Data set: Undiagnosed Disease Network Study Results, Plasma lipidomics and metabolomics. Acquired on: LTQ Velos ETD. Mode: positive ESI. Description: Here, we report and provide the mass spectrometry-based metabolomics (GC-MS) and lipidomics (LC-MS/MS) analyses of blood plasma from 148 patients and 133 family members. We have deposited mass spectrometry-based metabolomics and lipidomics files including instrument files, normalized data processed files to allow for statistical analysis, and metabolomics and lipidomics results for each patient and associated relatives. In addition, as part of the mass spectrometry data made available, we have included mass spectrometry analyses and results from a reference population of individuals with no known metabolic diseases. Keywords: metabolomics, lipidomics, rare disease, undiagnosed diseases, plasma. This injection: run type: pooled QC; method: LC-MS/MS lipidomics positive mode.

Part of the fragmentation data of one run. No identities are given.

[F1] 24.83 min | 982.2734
[221.0813,6] [264.9829,6] [267.0301,8] [268.9988,9] [281.0764,58] [282.1417,26] [283.0552,28] [284.9122,6] [299.0083,17] [300.0755,7] [326.9703,5] [341.0726,26] [342.1092,16] [343.0881,17] [355.0179,43] [356.1330,29] [357.1255,21] [359.1654,9] [415.1465,7] [429.0945,100] [430.1014,48] [431.0945,71] [503.1125,69] [504.1229,45] [505.2120,69] [574.5286,7] [576.6052,33] [577.4370,11] [920.1092,6] [922.3167,15] [923.6641,19] [924.4471,5] [949.6520,6] [963.4379,11] [964.1888,25] [965.1183,28]

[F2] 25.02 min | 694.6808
[267.2645,2] [308.3750,2] [309.2706,33] [310.2858,4] [311.3005,44] [385.4617,4] [413.2722,3] [450.4045,3] [456.7569,3] [480.8632,2] [505.3884,2] [506.4163,3] [507.3787,3] [520.4093,2] [537.4986,3] [564.5088,4] [570.7103,3] [607.4433,2] [609.3679,2] [618.6467,7] [631.5021,3] [633.6915,3] [634.4723,9] [635.3181,6] [636.6398,20] [648.5757,3] [650.3937,3] [651.4509,4] [658.5778,9] [659.5431,6] [663.5597,3] [666.6072,2] [676.6394,100] [677.5844,25] [685.7073,3] [686.3492,5]

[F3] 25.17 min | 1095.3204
[595.6769,20] [615.5381,18] [631.6026,21] [665.5420,17] [703.3556,36] [721.4099,27] [734.6315,18] [743.4346,27] [765.5443,18] [785.9185,38] [786.8749,37] [811.3221,18] [823.0735,19] [825.7100,32] [833.1118,25] [838.8238,34] [879.5333,33] [907.8829,17] [909.7921,70] [919.9786,17] [923.2019,25] [930.7059,31] [981.7513,59] [998.1974,17] [1009.8892,18] [1011.0332,41] [1035.7888,23] [1037.0388,37] [1038.2803,36] [1051.7062,26] [1057.1193,34] [1066.0422,24] [1074.8466,33] [1075.8029,43] [1077.0929,92] [1078.1996,100]

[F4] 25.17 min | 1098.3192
[349.2852,18] [449.4833,14] [504.3596,11] [575.6019,14] [627.5337,14] [696.9218,29] [699.9538,11] [714.1359,17] [729.9221,15] [739.6240,11] [767.3513,13] [779.3650,24] [783.5975,14] [795.2161,13] [828.0546,12] [851.8704,10] [857.6771,26] [910.4200,32] [940.2351,26] [951.7670,27] [977.0333,20] [977.9094,15] [993.9213,19] [998.1168,11] [1013.9830,31] [1026.1615,13] [1037.3815,24] [1038.1827,15] [1039.8625,84] [1040.8732,15] [1054.9760,13] [1058.3083,12] [1060.1217,22] [1062.0280,10] [1080.2443,100] [1081.1357,53]

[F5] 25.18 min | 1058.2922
[266.9866,15] [269.0594,12] [281.0508,48] [282.1294,24] [283.0770,23] [284.1231,14] [285.1129,10] [287.0771,7] [299.0472,13] [300.0820,8] [301.0965,13] [341.0209,15] [342.0609,8] [343.1064,13] [345.1322,6] [355.0726,90] [356.0943,80] [357.1252,100] [358.0859,39] [359.1434,17] [417.0599,9] [429.1004,41] [430.1345,40] [431.0936,54] [432.1631,20] [433.0955,13] [503.0771,22] [504.1376,26] [505.0967,51] [506.0864,31] [507.2220,14] [579.2442,12] [580.3435,10] [1024.7937,7] [1040.0391,11] [1041.1877,40]

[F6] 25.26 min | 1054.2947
[116.0317,4] [129.9892,4] [147.0645,8] [149.0445,60] [167.0547,7] [184.0726,15] [206.9722,4] [207.0335,6] [221.0842,71] [225.0428,50] [239.0944,29] [265.0131,5] [266.9999,11] [277.1252,4] [281.0504,65] [285.0089,31] [299.0612,63] [312.9525,4] [341.0167,50] [344.9734,12] [355.0692,100] [359.0274,45] [400.9839,17] [415.0364,32] [418.9932,5] [429.0892,13] [460.9534,6] [465.9317,4] [475.0043,6] [490.5653,4] [495.2876,4] [519.5792,5] [541.9269,4] [617.2609,4] [619.5681,4] [655.6776,4]

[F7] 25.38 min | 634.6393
[95.0851,1] [121.1009,1] [252.2683,11] [253.2716,12] [254.2747,4] [264.2680,79] [265.2713,100] [266.2739,27] [282.2785,20] [283.2820,24] [284.2842,7] [368.3879,7] [369.3917,3] [370.3945,2] [615.6246,2] [616.6362,14] [634.6418,5]

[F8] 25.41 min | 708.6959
[311.3130,6] [325.2873,5] [341.3136,5] [365.2891,4] [393.3885,5] [409.3983,6] [411.3230,14] [452.2532,5] [521.4993,4] [523.4986,6] [547.6445,5] [563.4232,5] [578.4512,5] [595.4220,4] [604.1219,5] [607.7630,4] [620.7505,7] [623.1179,7] [632.6475,50] [633.5297,4] [634.5190,4] [646.5565,5] [648.5432,18] [649.6249,11] [650.6434,100] [651.6705,8] [652.5787,5] [662.4736,19] [663.6426,62] [664.6436,5] [672.3217,13] [673.2776,6] [679.6984,5] [689.6223,9] [690.6566,78] [691.5455,35]

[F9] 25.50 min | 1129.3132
[147.0653,13] [149.0447,90] [167.0547,12] [207.0321,13] [221.0841,100] [222.0843,22] [223.0798,10] [225.0427,75] [226.0433,13] [227.0379,10] [239.0944,45] [266.9994,14] [281.0504,70] [282.0508,24] [283.0476,14] [285.0092,42] [286.0090,10] [299.0613,63] [300.0616,19] [301.0587,13] [341.0170,66] [342.0180,22] [343.0169,21] [344.9744,13] [355.0695,90] [356.0699,37] [357.0680,31] [359.0280,61] [360.0279,24] [361.0258,20] [400.9839,16] [401.9850,11] [415.0364,21] [416.0361,12] [417.0340,11] [429.0876,13]

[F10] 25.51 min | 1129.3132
[147.0654,15] [149.0447,82] [150.0438,6] [167.0552,15] [207.0318,15] [209.0116,8] [221.0841,100] [222.0844,18] [225.0426,73] [226.0425,15] [239.0945,38] [240.0944,9] [266.9991,18] [281.0505,78] [282.0505,23] [285.0090,47] [286.0096,12] [299.0613,72] [300.0619,22] [324.9833,6] [326.9652,7] [341.0173,68] [342.0174,28] [344.9760,19] [345.9759,6] [355.0695,100] [356.0703,44] [359.0278,72] [360.0279,29] [400.9839,19] [401.9852,9] [415.0359,29] [416.0378,14] [418.9939,7] [429.0880,17] [430.0894,10]

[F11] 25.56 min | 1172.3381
[473.3939,16] [523.3146,14] [604.3998,17] [680.9631,7] [715.8174,40] [737.1279,14] [753.3918,26] [775.6528,15] [837.8382,23] [841.8130,19] [872.2057,13] [882.7181,15] [905.4845,32] [910.1387,12] [912.0337,22] [947.9631,16] [982.0543,27] [987.2509,18] [998.0836,18] [1024.1512,14] [1034.7574,12] [1041.7412,8] [1060.5278,25] [1087.6384,14] [1112.8895,100] [1114.1595,7] [1115.8760,28] [1123.5388,27] [1128.0548,17] [1148.8860,36] [1154.0817,78] [1155.0605,59] [1156.0062,8]

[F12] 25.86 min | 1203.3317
[248.9649,2] [250.9648,2] [265.0539,3] [266.9932,7] [268.0552,2] [281.0276,40] [282.0389,11] [285.0445,3] [295.1559,4] [298.9962,12] [299.9982,4] [324.9466,10] [325.9673,4] [326.9667,4] [341.0335,27] [342.0546,12] [345.0084,2] [355.0754,71] [356.0621,28] [359.0461,9] [359.9967,3] [369.1086,5] [415.0511,7] [416.1153,3] [429.0918,100] [430.0899,51] [502.4528,3] [503.1011,44] [504.1273,32] [577.2042,2] [578.1817,2] [652.1936,3] [1170.1084,5] [1184.4916,3] [1185.4015,7] [1186.3513,21]

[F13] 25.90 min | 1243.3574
[259.3159,5] [333.1349,6] [563.6152,7] [579.3862,8] [585.2876,6] [596.6239,5] [617.4250,6] [688.7025,7] [747.5436,5] [756.6461,7] [896.8680,4] [899.8531,8] [921.8253,9] [922.9198,6] [941.6519,7] [961.3997,4] [982.0328,7] [1068.2941,5] [1069.3367,9] [1070.1592,5] [1102.0740,6] [1111.0807,6] [1125.6277,9] [1136.2458,7] [1158.0397,7] [1169.3406,5] [1180.5031,4] [1182.2864,7] [1182.8934,6] [1184.0792,15] [1185.3871,9] [1196.0604,7] [1199.3807,5] [1207.5376,15] [1225.1307,100] [1226.1294,47]

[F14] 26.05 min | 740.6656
[439.4651,23] [440.4747,51] [441.4536,37] [465.4386,4] [466.4930,9] [467.4814,9] [468.4957,4] [469.4988,5] [493.4819,3] [494.5123,9] [495.5240,9] [496.5135,2] [497.5372,2] [521.5397,12] [522.5665,49] [523.5437,53] [524.2375,2] [549.6013,1] [550.5921,7] [551.5544,9] [578.6266,3] [579.6190,6] [704.7559,11] [722.8345,100] [723.7211,18]

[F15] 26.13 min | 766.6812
[263.2133,2] [264.3210,3] [465.4841,11] [466.4313,21] [467.4312,59] [468.5170,100] [469.4617,87] [491.3936,7] [492.4514,28] [493.5043,27] [494.4281,5] [495.4476,7] [519.4962,9] [520.4907,39] [521.4897,46] [522.6265,2] [523.5511,2] [547.5771,9] [548.5185,31] [549.5101,42] [550.5865,2] [575.6439,4] [576.5959,15] [577.5435,32] [586.6321,3] [604.8972,3] [605.5970,5] [681.7390,2] [705.6838,2] [706.4910,6] [730.5117,3] [731.8422,6] [747.6611,2] [748.7208,19] [749.6166,50] [750.4311,2]

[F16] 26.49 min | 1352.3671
[281.0796,29] [282.0998,7] [295.0943,5] [297.2273,3] [324.9956,21] [326.0807,9] [327.0818,8] [341.0784,36] [342.0590,11] [343.0770,7] [355.0714,93] [356.0402,29] [357.1778,25] [359.0388,7] [369.2365,6] [370.2901,3] [371.3350,3] [415.2193,6] [416.1682,5] [417.3425,4] [429.1103,100] [430.0983,51] [431.1539,45] [503.0826,45] [504.1647,27] [505.2185,17] [577.2785,5] [578.2819,5] [579.2786,3] [727.3594,3] [1292.2767,3] [1317.3823,5] [1318.5054,5] [1319.4314,5] [1334.0880,6] [1335.2877,19]

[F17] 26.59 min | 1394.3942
[1008.5244,2] [1025.0383,2] [1103.9651,2] [1112.3729,2] [1148.3337,3] [1150.5416,3] [1164.3579,1] [1165.2480,2] [1179.1624,2] [1204.1279,2] [1217.3706,1] [1219.2396,2] [1220.6743,2] [1222.2670,1] [1223.4276,2] [1230.0624,1] [1232.4730,2] [1236.3167,1] [1261.1322,2] [1277.7916,2] [1290.9585,2] [1294.5281,2] [1306.6715,4] [1309.2839,5] [1320.5779,4] [1331.5729,3] [1334.3848,7] [1335.4847,2] [1337.0723,2] [1349.3284,2] [1351.6663,3] [1359.1136,2] [1376.2815,23] [1377.3711,8] [1392.8235,5] [1394.3735,100]

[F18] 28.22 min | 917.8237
[269.2065,8] [421.5086,12] [549.3266,9] [575.6137,9] [587.6556,8] [588.7607,12] [592.8394,16] [593.6819,11] [594.7097,7] [601.7086,17] [602.7192,37] [603.6646,10] [606.7749,14] [616.6086,27] [617.6478,35] [618.6865,19] [619.7361,21] [627.9593,6] [630.4062,6] [632.7821,10] [633.8362,33] [634.8573,31] [635.8424,27] [636.8547,19] [643.6216,8] [661.6904,22] [746.6467,12] [776.7281,7] [801.8505,10] [829.9814,7] [861.9237,6] [871.7853,8] [883.0876,7] [899.0463,49] [899.9778,100] [900.8755,68]

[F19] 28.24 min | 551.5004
[123.1048,10] [137.1369,10] [151.1149,6] [221.1942,11] [239.2388,100]

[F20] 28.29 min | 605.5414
[267.3331,49] [321.3961,75] [322.3730,74] [323.3893,13] [340.4006,91] [341.4085,34] [512.6140,16] [529.7992,13] [530.6362,100] [531.6126,27] [548.6404,29] [586.6960,14]

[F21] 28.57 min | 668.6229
[311.3563,12] [369.4144,47] [370.4439,100] [371.4246,70] [372.3008,1] [473.4986,1] [581.4454,2] [590.2179,1] [633.6450,1] [650.7123,9] [651.7692,11] [659.8370,1]

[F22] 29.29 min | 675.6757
[305.3142,92] [306.2498,100] [307.2699,37] [369.3475,3] [370.3704,4] [371.3270,3] [545.4460,1] [615.4980,1] [617.3511,1] [657.6195,4] [658.5671,3]

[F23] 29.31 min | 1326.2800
[315.1857,17] [353.1943,14] [674.6863,13] [675.8641,16] [690.5970,20] [774.5988,18] [830.8796,6] [841.9326,28] [886.9354,16] [911.1736,11] [953.7883,32] [1094.1970,15] [1197.7974,17] [1227.2327,85] [1239.8323,19] [1241.8882,46] [1267.2816,54] [1268.2744,19] [1269.5367,45] [1270.5541,39] [1289.7383,16] [1292.0480,28] [1298.2952,9] [1303.0455,100] [1309.5220,41] [1310.2584,28]

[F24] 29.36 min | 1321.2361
[464.2761,57] [636.7324,8] [669.5645,26] [714.1138,17] [717.4617,10] [738.7043,25] [767.9517,53] [776.6163,21] [818.7169,34] [839.5540,23] [861.0829,11] [862.8008,22] [864.6188,12] [913.8168,37] [967.3904,20] [1015.7335,13] [1016.8110,11] [1019.2316,34] [1024.8823,36] [1149.2177,10] [1162.7245,47] [1170.1406,26] [1185.3849,34] [1221.5358,27] [1224.4771,30] [1227.3000,28] [1232.9767,16] [1241.1641,30] [1246.4277,17] [1261.3698,100] [1263.1654,42] [1277.3064,21] [1279.1418,11] [1287.6815,27] [1302.2416,40] [1303.4686,72]

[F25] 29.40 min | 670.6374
[283.2544,38] [285.2766,19] [291.2509,11] [303.3131,32] [311.3323,27] [312.3863,20] [325.2152,9] [327.3109,8] [369.3081,37] [370.3698,86] [411.4174,12] [425.2753,11] [476.7978,9] [481.4609,10] [523.5951,16] [532.5412,8] [539.3875,11] [540.4513,11] [555.5391,16] [557.3881,9] [563.4107,8] [582.7141,12] [583.5192,11] [594.5862,13] [596.4370,12] [599.6786,9] [610.1574,24] [611.3596,17] [612.4404,37] [613.3242,8] [626.5468,9] [634.5666,15] [635.6082,13] [651.7276,12] [652.7095,100] [653.5228,77]

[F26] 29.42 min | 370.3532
[136.1566,26] [147.1688,33] [149.1624,27] [161.1726,40] [162.1950,37] [163.1835,25] [175.1846,26] [176.1922,40] [189.1927,26] [190.1934,35] [203.2081,29] [204.2156,44] [205.2104,24] [206.2448,22] [215.1887,29] [216.2096,56] [217.2063,21] [218.2391,22] [220.2428,27] [230.2408,41] [234.2686,37] [243.2936,41] [244.2564,100] [245.2736,37] [248.2918,24] [257.2788,27] [258.2624,66] [259.2650,46] [260.2963,68] [261.2826,31] [273.2444,22] [274.2828,45] [275.3058,22] [288.3096,54] [289.2924,25] [314.3702,20]

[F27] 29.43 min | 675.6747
[305.3257,100] [306.2913,93] [307.2922,24] [369.4346,3] [370.4050,5] [371.4442,2] [657.4886,1]

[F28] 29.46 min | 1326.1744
[523.1896,14] [575.4952,26] [674.7887,20] [675.6451,7] [829.9189,21] [855.8444,13] [893.6002,36] [969.8854,9] [1068.5463,26] [1116.3124,18] [1137.8257,9] [1154.4426,9] [1156.6843,14] [1169.9008,5] [1196.1453,8] [1212.4812,25] [1241.7939,30] [1266.2489,32] [1267.1326,33] [1267.8461,21] [1271.2028,6] [1282.0701,10] [1288.5865,33] [1296.1611,100] [1297.8760,13] [1308.2268,46] [1308.9023,44] [1314.2299,37]

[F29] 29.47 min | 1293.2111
[632.5102,19] [753.4337,17] [831.8515,15] [833.8342,13] [881.9656,22] [883.9673,15] [913.8578,13] [922.0421,16] [1002.8367,12] [1034.4103,14] [1037.3784,30] [1039.8910,29] [1041.8728,59] [1076.9807,17] [1083.9021,13] [1101.8481,18] [1113.9475,16] [1142.4351,21] [1175.1191,17] [1182.2955,12] [1186.6602,24] [1196.1674,13] [1205.5250,14] [1207.9730,25] [1208.8483,14] [1213.4080,19] [1218.5363,13] [1232.5773,24] [1233.2535,32] [1233.9371,41] [1235.2800,27] [1240.7070,15] [1261.3207,16] [1262.6216,42] [1274.4512,70] [1275.4315,100]

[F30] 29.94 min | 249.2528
[118.1090,26] [132.1024,100] [187.2191,1] [191.1970,1] [203.1554,2] [207.1641,1] [221.2563,1] [231.1431,10]

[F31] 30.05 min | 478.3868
[112.9931,6] [225.1563,6] [263.3101,6] [332.9563,6] [337.2982,7] [347.2409,9] [364.1057,6] [365.2138,6] [376.8243,6] [378.1776,11] [379.2047,8] [389.4037,7] [390.2395,7] [391.3216,14] [393.0970,14] [394.1118,5] [396.8912,7] [404.2046,9] [405.3614,7] [415.3343,13] [417.3813,11] [418.2885,34] [419.2579,48] [420.2295,24] [421.1762,29] [422.1943,6] [432.4076,15] [433.3619,19] [435.2326,14] [437.2222,8] [442.2764,13] [443.3299,22] [459.4267,30] [460.3299,98] [461.2569,100] [469.8545,6]

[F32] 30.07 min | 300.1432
[96.9691,2] [111.1291,3] [113.1291,3] [142.1807,5] [165.0955,2] [169.1080,3] [174.1898,3] [181.1855,2] [185.0992,7] [187.0669,5] [199.0928,19] [200.2260,18] [210.9022,7] [212.1666,8] [215.1975,3] [215.9066,2] [222.2068,2] [223.2185,3] [225.1729,4] [237.2348,5] [240.1982,25] [241.1552,12] [242.1669,8] [243.2593,3] [244.2121,4] [254.2483,12] [256.2170,5] [257.1936,6] [258.2162,6] [259.0220,4] [264.3196,11] [265.2932,5] [272.2259,10] [276.9450,2] [282.2125,100] [283.1934,96]

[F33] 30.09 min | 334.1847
[113.1349,7] [131.1262,7] [139.0518,5] [141.0859,5] [153.1524,8] [157.1337,13] [166.0953,4] [167.1238,17] [171.1484,19] [187.1853,5] [203.1589,9] [206.2428,5] [208.1096,5] [215.2138,76] [235.1454,5] [248.2323,4] [249.0448,6] [256.2699,7] [264.2210,6] [271.3213,7] [273.2328,5] [274.1808,28] [276.0695,23] [278.2916,12] [288.1137,11] [289.0117,8] [290.2931,5] [292.1991,18] [293.0636,6] [298.3637,20] [299.2563,18] [306.3341,9] [307.1978,7] [316.2272,100] [317.2552,92] [326.0706,6]

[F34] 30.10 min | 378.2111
[97.1333,5] [99.1130,16] [101.0605,8] [115.1429,8] [123.0809,13] [141.1287,12] [157.1379,10] [177.1430,4] [195.1633,11] [227.2458,3] [234.1914,4] [248.2270,9] [278.2436,5] [287.1090,4] [289.3162,5] [290.0851,8] [293.1826,13] [294.1045,5] [304.2401,4] [315.2861,4] [318.2351,17] [319.1723,28] [320.1390,16] [321.0546,5] [332.2994,5] [333.2963,9] [334.2543,17] [335.3789,7] [336.3299,11] [337.2049,4] [342.0922,7] [343.1523,15] [350.1479,7] [359.4316,14] [360.2623,100] [361.3140,41]

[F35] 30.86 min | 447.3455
[85.0958,34] [97.0359,2] [99.0697,28] [100.1026,7] [113.0903,2] [141.1343,86] [142.0910,44] [149.0423,8] [150.1281,3] [157.1098,2] [169.0510,5] [289.1272,72] [290.1250,100] [307.1882,20] [308.2135,32] [318.1410,4] [344.2722,2] [362.2837,2] [363.1883,3] [371.2310,3] [381.2208,2] [385.3162,3] [388.3531,8] [389.1599,2] [390.2187,6] [395.2812,2] [403.2326,6] [404.2805,4] [412.2428,4] [413.2317,7] [429.4327,6] [430.3322,21] [431.2433,24] [432.1747,2] [439.7230,3] [447.3487,81]

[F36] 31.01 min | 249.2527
[118.1266,26] [132.1253,100] [189.1622,2] [191.0102,1] [203.2270,2] [207.1101,2] [213.1040,1] [221.1829,1] [231.1696,10] [232.1643,1]

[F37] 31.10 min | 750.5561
[106.0147,26] [108.0678,27] [146.9806,39] [150.0189,39] [170.1708,29] [214.8902,27] [267.1474,27] [275.2302,31] [283.2618,100] [285.2902,30] [303.2313,43] [339.4093,29] [500.9881,31] [520.3037,31] [649.9220,31] [672.0015,28] [689.5312,41] [697.0629,27] [732.7585,54]

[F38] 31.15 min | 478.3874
[113.0835,4] [123.1632,3] [157.1836,4] [291.0980,5] [293.0811,6] [295.2299,3] [333.3333,4] [335.2943,5] [337.2887,4] [347.3633,4] [363.3374,5] [365.2536,7] [378.2303,4] [390.3719,5] [391.3416,5] [393.1531,5] [398.3525,3] [404.3080,4] [405.2308,4] [415.2307,5] [416.3482,4] [417.4058,8] [418.3045,24] [419.2970,17] [420.2474,16] [421.2870,18] [425.1094,4] [432.2792,5] [433.4244,12] [437.2086,6] [442.2926,7] [443.3340,13] [459.4369,15] [460.3962,49] [461.3219,69] [478.3817,100]

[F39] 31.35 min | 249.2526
[118.1386,31] [132.1385,100] [189.1017,2] [191.0742,1] [203.2449,2] [207.1503,2] [231.1396,11]

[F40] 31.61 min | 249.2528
[118.1168,32] [132.1148,100] [161.1780,1] [189.2437,2] [191.2219,1] [203.1940,2] [207.1197,2] [213.2710,1] [221.1460,1] [231.1698,12] [232.1070,1]
